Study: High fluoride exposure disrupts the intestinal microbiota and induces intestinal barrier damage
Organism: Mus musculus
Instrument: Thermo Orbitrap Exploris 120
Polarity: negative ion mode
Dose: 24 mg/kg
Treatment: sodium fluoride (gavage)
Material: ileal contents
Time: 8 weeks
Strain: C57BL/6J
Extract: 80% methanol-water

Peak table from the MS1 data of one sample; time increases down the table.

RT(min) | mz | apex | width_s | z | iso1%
5.09 | 387.2531 | 1.3e6 | 3 | 1 | 28
5.09 | 719.5088 | 5.7e5 | 3 | 1 | 56
5.09 | 868.5924 | 5.6e5 | 1 | - | -
5.09 | 817.5723 | 5.0e5 | 5 | - | -
5.09 | 701.4988 | 1.8e6 | 2 | 1 | 45
5.09 | 453.7390 | 1.1e6 | 3 | 2 | 42
5.09 | 749.5793 | 5.9e5 | 1 | 1 | 49
5.09 | 649.4645 | 5.6e5 | 2 | 1 | 41
5.09 | 129.0191 | 5.1e5 | 52 | - | -
5.09 | 78.3102 | 4.5e5 | 2 | - | -
5.09 | 478.0733 | 4.4e5 | 3 | - | -
5.09 | 947.4843 | 4.1e5 | 2 | 1 | 45
5.09 | 425.1997 | 4.1e5 | 8 | - | -
5.09 | 80.1701 | 3.6e5 | 2 | - | -
5.10 | 513.0880 | 2.0e6 | 2 | 1 | 52
5.10 | 461.1681 | 1.5e6 | 3 | 1 | 25
5.10 | 813.5510 | 1.2e6 | 3 | 1 | 47
5.10 | 279.7666 | 1.1e6 | 30 | - | -
5.10 | 312.2256 | 1.1e6 | 4 | - | -
5.10 | 411.1682 | 9.0e5 | 2 | - | -
5.10 | 729.4074 | 6.6e5 | 2 | 1 | 36
5.10 | 431.1734 | 4.1e5 | 6 | - | -
5.10 | 381.2248 | 1.9e6 | 3 | 1 | 24
5.10 | 474.0791 | 1.4e6 | 3 | 1 | 21
5.10 | 432.1368 | 1.4e6 | 3 | 1 | 25
5.10 | 277.7696 | 1.1e6 | 29 | - | -
5.10 | 116.9317 | 5.6e5 | 3 | - | -
5.10 | 396.1598 | 5.1e5 | 3 | - | -
5.10 | 376.2334 | 4.4e5 | 3 | - | -
5.11 | 114.9338 | 1.9e6 | 39 | - | -
5.11 | 293.2116 | 6.2e5 | 3 | - | -
5.11 | 917.4740 | 6.1e5 | 3 | 1 | 56
5.11 | 438.1021 | 5.3e5 | 3 | 1 | 26
5.11 | 411.1471 | 3.9e5 | 4 | - | -
5.11 | 453.1557 | 3.8e5 | 3 | - | -
5.11 | 785.5550 | 7.9e5 | 2 | 1 | 59
5.11 | 347.1986 | 4.5e5 | 4 | - | -
5.11 | 879.5977 | 3.9e5 | 2 | 1 | 58
5.12 | 471.3107 | 2.5e6 | 3 | 1 | 35
5.12 | 517.3162 | 2.2e6 | 3 | 1 | 35
5.12 | 705.5297 | 1.9e6 | 2 | 1 | 54
5.12 | 465.3207 | 8.2e5 | 3 | 1 | 27
5.12 | 513.2886 | 5.2e5 | 21 | - | -
5.12 | 447.3109 | 4.2e5 | 4 | 1 | 38
5.13 | 492.7624 | 8.3e5 | 3 | 2 | 83
5.13 | 385.2224 | 4.8e5 | 3 | - | -
5.13 | 499.1999 | 4.4e5 | 7 | - | -
5.13 | 799.5714 | 3.1e6 | 2 | 1 | 54
5.13 | 459.2718 | 1.3e6 | 3 | 1 | 33
5.13 | 487.3059 | 3.8e5 | 3 | - | -
5.14 | 491.2097 | 2.4e6 | 3 | 1 | 36
5.14 | 427.2612 | 2.2e6 | 3 | 1 | 26
5.14 | 509.2209 | 1.1e6 | 3 | 1 | 41
5.14 | 511.2728 | 8.7e5 | 10 | 1 | 42
5.14 | 539.2149 | 8.5e5 | 3 | 1 | 29
5.14 | 335.2222 | 4.6e5 | 3 | - | -
5.14 | 645.4937 | 2.5e6 | 3 | 1 | 42
5.15 | 421.2951 | 8.3e5 | 2 | 1 | 24
5.15 | 745.4184 | 5.6e5 | 2 | 1 | 38
5.15 | 467.2991 | 2.6e6 | 3 | 1 | 31
5.15 | 309.2066 | 1.8e6 | 4 | 1 | 24
5.16 | 781.5611 | 9.9e5 | 2 | 1 | 51
5.16 | 797.5566 | 9.7e5 | 2 | 1 | 47
5.16 | 491.7547 | 4.0e5 | 3 | - | -
5.16 | 524.2317 | 2.2e6 | 8 | - | -
5.16 | 563.2311 | 8.2e5 | 3 | 1 | 51
5.16 | 480.2783 | 7.8e5 | 9 | 1 | 42
5.16 | 489.1945 | 5.5e5 | 2 | 1 | 34
5.16 | 509.3111 | 3.7e5 | 3 | 1 | 49
5.17 | 405.2638 | 3.1e6 | 3 | 1 | 26
5.18 | 473.3266 | 9.1e5 | 3 | 1 | 42
5.18 | 227.1074 | 7.7e5 | 2 | 1 | 21
5.18 | 426.3217 | 1.4e6 | 2 | 1 | 28
5.18 | 560.2314 | 1.2e6 | 2 | 1 | 42
5.18 | 411.3332 | 5.3e5 | 2 | - | -
5.18 | 526.2472 | 5.3e5 | 2 | - | -
5.18 | 483.3112 | 4.4e5 | 2 | 1 | 38
5.19 | 529.3161 | 4.5e5 | 2 | 1 | 37
5.19 | 445.2952 | 4.5e5 | 3 | 1 | 23
5.19 | 424.2462 | 4.2e5 | 3 | - | -
5.19 | 525.2353 | 5.6e5 | 7 | - | -
5.20 | 160.9352 | 6.0e5 | 17 | - | -
5.21 | 321.2065 | 8.6e5 | 2 | 1 | 21
5.21 | 194.9239 | 4.3e5 | 19 | - | -
5.21 | 512.2994 | 4.1e5 | 3 | - | -
5.21 | 485.2913 | 8.5e5 | 3 | 1 | 34
5.21 | 379.1785 | 4.2e5 | 11 | - | -
5.21 | 499.3060 | 1.4e6 | 5 | 1 | 38
5.21 | 402.1436 | 1.2e6 | 15 | - | -
5.22 | 116.9315 | 6.2e5 | 2 | - | -
5.23 | 283.1910 | 1.6e6 | 3 | 1 | 17
5.23 | 917.4737 | 1.3e6 | 3 | 1 | 50
5.23 | 404.3275 | 4.8e5 | 3 | 1 | 31
5.23 | 281.2481 | 9.2e5 | 16 | - | -
5.23 | 714.2576 | 5.4e5 | 2 | 1 | 51
5.24 | 239.1284 | 1.3e6 | 3 | 1 | 16
5.24 | 384.2746 | 9.8e5 | 4 | 1 | 21
5.24 | 632.2986 | 5.9e5 | 3 | 1 | 41
5.24 | 192.9285 | 1.0e6 | 19 | - | -
5.24 | 429.1784 | 9.5e5 | 13 | - | -
